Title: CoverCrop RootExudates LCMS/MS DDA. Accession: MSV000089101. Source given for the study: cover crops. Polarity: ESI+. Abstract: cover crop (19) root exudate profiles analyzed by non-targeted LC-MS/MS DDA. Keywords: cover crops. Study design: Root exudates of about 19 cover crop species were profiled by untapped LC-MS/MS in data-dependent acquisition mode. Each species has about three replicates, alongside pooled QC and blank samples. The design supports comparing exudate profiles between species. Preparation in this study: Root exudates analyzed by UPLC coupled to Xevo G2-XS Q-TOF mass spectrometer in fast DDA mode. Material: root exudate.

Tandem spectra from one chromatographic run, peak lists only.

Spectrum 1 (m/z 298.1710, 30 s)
M/Z | intensity
98.099 | 0.72
105.071 | 0.41
116.107 | 0.98
151.106 | 0.37
170.119 | 0.53
182.113 | 0.67
182.123 | 0.62
198.150 | 0.45
238.077 | 0.37
298.172 | 1.00

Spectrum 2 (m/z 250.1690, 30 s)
M/Z | intensity
81.073 | 0.17
98.097 | 0.26
101.060 | 1.00
106.066 | 0.09
110.027 | 0.14
121.089 | 0.11
132.050 | 0.13
156.139 | 0.13
174.151 | 0.33
192.116 | 0.10

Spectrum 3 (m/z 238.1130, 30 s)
M/Z | intensity
81.071 | 0.25
108.081 | 0.31
123.118 | 0.42
125.127 | 0.22
134.103 | 0.31
135.103 | 1.00
166.088 | 0.33
176.108 | 0.49
176.116 | 0.27
178.126 | 0.87

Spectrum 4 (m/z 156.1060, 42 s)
M/Z | intensity
70.065 | 0.07
79.051 | 0.05
85.029 | 0.07
94.070 | 0.12
96.080 | 0.15
96.088 | 0.05
97.047 | 0.07
108.079 | 0.07
111.045 | 1.00
114.088 | 0.07

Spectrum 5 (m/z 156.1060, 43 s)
M/Z | intensity
66.045 | 0.08
77.040 | 0.11
80.058 | 0.06
81.056 | 0.06
81.061 | 0.10
83.080 | 0.05
93.036 | 0.11
98.093 | 0.18
111.045 | 1.00
122.101 | 0.05

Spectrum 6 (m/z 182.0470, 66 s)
M/Z | intensity
56.943 | 0.13
97.972 | 1.00
99.970 | 0.06
100.929 | 0.05
100.938 | 0.13
120.052 | 0.07
137.074 | 0.05
137.083 | 0.06
137.090 | 0.08
140.117 | 0.05

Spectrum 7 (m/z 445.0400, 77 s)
M/Z | intensity
139.071 | 0.06
194.961 | 0.19
215.840 | 0.11
247.006 | 0.07
253.002 | 1.00
269.121 | 0.08
345.956 | 0.06
354.946 | 0.08
383.100 | 0.07
402.111 | 0.07

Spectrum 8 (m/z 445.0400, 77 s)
M/Z | intensity
176.958 | 0.07
196.951 | 0.09
237.005 | 0.08
253.002 | 1.00
254.002 | 0.14
259.021 | 0.08
300.836 | 0.07
318.902 | 0.07
355.207 | 0.07
428.061 | 0.16

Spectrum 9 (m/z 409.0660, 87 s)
M/Z | intensity
98.016 | 0.14
157.017 | 0.16
159.953 | 0.07
175.019 | 0.09
189.029 | 0.08
217.032 | 1.00
226.142 | 0.14
255.084 | 0.08
275.074 | 0.18
349.132 | 0.15

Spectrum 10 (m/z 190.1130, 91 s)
M/Z | intensity
94.066 | 0.04
104.066 | 0.12
104.073 | 0.49
110.095 | 0.07
118.065 | 0.04
128.107 | 1.00
129.109 | 0.06
129.118 | 0.07
145.035 | 0.06
174.056 | 0.04

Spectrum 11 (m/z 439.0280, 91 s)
M/Z | intensity
100.112 | 0.13
130.980 | 0.16
140.997 | 0.19
157.000 | 0.08
184.988 | 0.45
186.001 | 0.07
203.001 | 1.00
246.987 | 0.17
246.999 | 0.20
260.002 | 0.06

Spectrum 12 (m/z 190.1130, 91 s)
M/Z | intensity
88.077 | 0.03
104.072 | 0.36
110.098 | 0.06
115.007 | 0.03
128.107 | 1.00
129.112 | 0.15
130.066 | 0.05
132.112 | 0.08
145.049 | 0.03
149.079 | 0.08

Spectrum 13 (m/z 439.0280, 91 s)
M/Z | intensity
100.112 | 0.18
128.970 | 0.25
130.977 | 0.26
184.988 | 0.35
202.996 | 0.91
203.009 | 1.00
214.985 | 0.26
237.033 | 0.19
246.988 | 0.43
249.036 | 0.19

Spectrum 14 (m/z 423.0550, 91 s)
M/Z | intensity
110.977 | 0.08
115.007 | 0.03
133.025 | 0.03
154.963 | 0.15
187.028 | 0.21
187.037 | 0.09
213.009 | 0.28
231.017 | 1.00
232.031 | 0.04
329.018 | 0.04

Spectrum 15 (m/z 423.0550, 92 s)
M/Z | intensity
110.975 | 0.07
128.991 | 0.03
154.966 | 0.15
154.978 | 0.03
187.029 | 0.23
213.007 | 0.37
231.018 | 1.00
232.019 | 0.03
329.022 | 0.10
347.035 | 0.06

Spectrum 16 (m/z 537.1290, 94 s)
M/Z | intensity
230.963 | 0.21
244.002 | 0.41
245.980 | 0.19
246.992 | 1.00
273.003 | 0.17
315.980 | 0.31
316.993 | 0.32
317.996 | 0.17
403.037 | 0.41
421.038 | 0.23

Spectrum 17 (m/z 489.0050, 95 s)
M/Z | intensity
211.114 | 0.08
252.998 | 0.17
253.011 | 0.13
259.017 | 0.11
274.983 | 0.17
296.946 | 0.08
340.995 | 0.14
385.002 | 0.08
412.976 | 0.19
471.017 | 1.00

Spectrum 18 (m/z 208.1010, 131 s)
M/Z | intensity
84.960 | 1.00
94.030 | 0.15
97.973 | 0.08
119.018 | 0.16
120.953 | 0.08
123.058 | 0.08
149.903 | 0.08
162.085 | 0.08
163.056 | 0.08
190.099 | 0.07

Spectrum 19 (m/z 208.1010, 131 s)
M/Z | intensity
77.040 | 0.10
84.961 | 1.00
107.049 | 0.08
107.078 | 0.07
122.954 | 0.06
134.095 | 0.07
144.053 | 0.08
150.092 | 0.06
151.034 | 0.12
165.086 | 0.10

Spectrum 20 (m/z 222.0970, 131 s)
M/Z | intensity
104.056 | 0.70
120.082 | 1.00
124.082 | 0.92
145.055 | 0.70
147.098 | 0.73
162.129 | 0.92
164.109 | 0.70
176.065 | 0.64
177.106 | 0.88
205.164 | 0.80

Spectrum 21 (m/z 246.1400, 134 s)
M/Z | intensity
82.069 | 0.20
83.085 | 0.19
99.048 | 0.24
100.077 | 0.73
101.058 | 0.64
205.156 | 0.44
206.153 | 1.00
206.168 | 0.19
228.155 | 0.22
228.168 | 0.95

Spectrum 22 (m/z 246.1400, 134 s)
M/Z | intensity
83.084 | 0.24
99.047 | 0.24
100.078 | 0.46
101.062 | 0.54
128.070 | 0.30
164.095 | 0.33
205.156 | 0.20
206.150 | 0.25
206.163 | 0.66
228.162 | 1.00

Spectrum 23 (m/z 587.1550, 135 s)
M/Z | intensity
231.087 | 0.34
262.164 | 0.21
381.131 | 0.17
407.103 | 0.26
407.122 | 0.16
408.110 | 0.13
425.115 | 1.00
426.122 | 0.17
508.170 | 0.14
568.251 | 0.13

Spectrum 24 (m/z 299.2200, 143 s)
M/Z | intensity
83.086 | 0.13
83.092 | 0.04
84.091 | 0.03
100.113 | 1.00
101.115 | 0.07
101.122 | 0.05
182.134 | 0.16
200.145 | 0.22
240.170 | 0.03
299.216 | 0.03

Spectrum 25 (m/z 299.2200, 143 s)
M/Z | intensity
83.087 | 0.15
100.113 | 1.00
101.119 | 0.06
142.097 | 0.05
142.104 | 0.06
142.111 | 0.04
182.138 | 0.11
200.145 | 0.26
200.157 | 0.07
217.963 | 0.04

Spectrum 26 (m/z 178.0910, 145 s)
M/Z | intensity
77.040 | 0.16
87.012 | 0.18
107.074 | 0.22
120.080 | 0.22
121.088 | 1.00
134.094 | 0.43
134.102 | 0.28
145.096 | 0.23
150.055 | 0.20
178.089 | 0.30

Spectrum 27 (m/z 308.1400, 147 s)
M/Z | intensity
101.024 | 1.00
141.054 | 0.20
147.072 | 0.08
150.101 | 0.06
150.114 | 0.06
159.068 | 0.51
174.058 | 0.06
181.089 | 0.10
221.086 | 0.07
226.113 | 0.08

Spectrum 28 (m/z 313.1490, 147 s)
M/Z | intensity
110.069 | 0.17
121.033 | 0.20
153.076 | 0.19
159.063 | 0.34
160.992 | 0.16
195.082 | 0.21
195.089 | 0.21
197.982 | 0.18
213.082 | 0.18
231.101 | 1.00

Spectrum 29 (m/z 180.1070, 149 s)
M/Z | intensity
79.058 | 0.17
95.976 | 0.22
120.081 | 0.40
121.087 | 0.29
121.095 | 0.45
134.062 | 0.18
146.098 | 0.64
147.103 | 0.45
162.122 | 0.28
162.130 | 1.00

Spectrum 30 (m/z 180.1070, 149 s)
M/Z | intensity
82.967 | 0.14
95.973 | 0.18
105.069 | 0.22
120.080 | 0.29
121.096 | 0.47
136.042 | 0.25
146.096 | 0.36
146.104 | 0.26
162.120 | 0.16
162.132 | 1.00
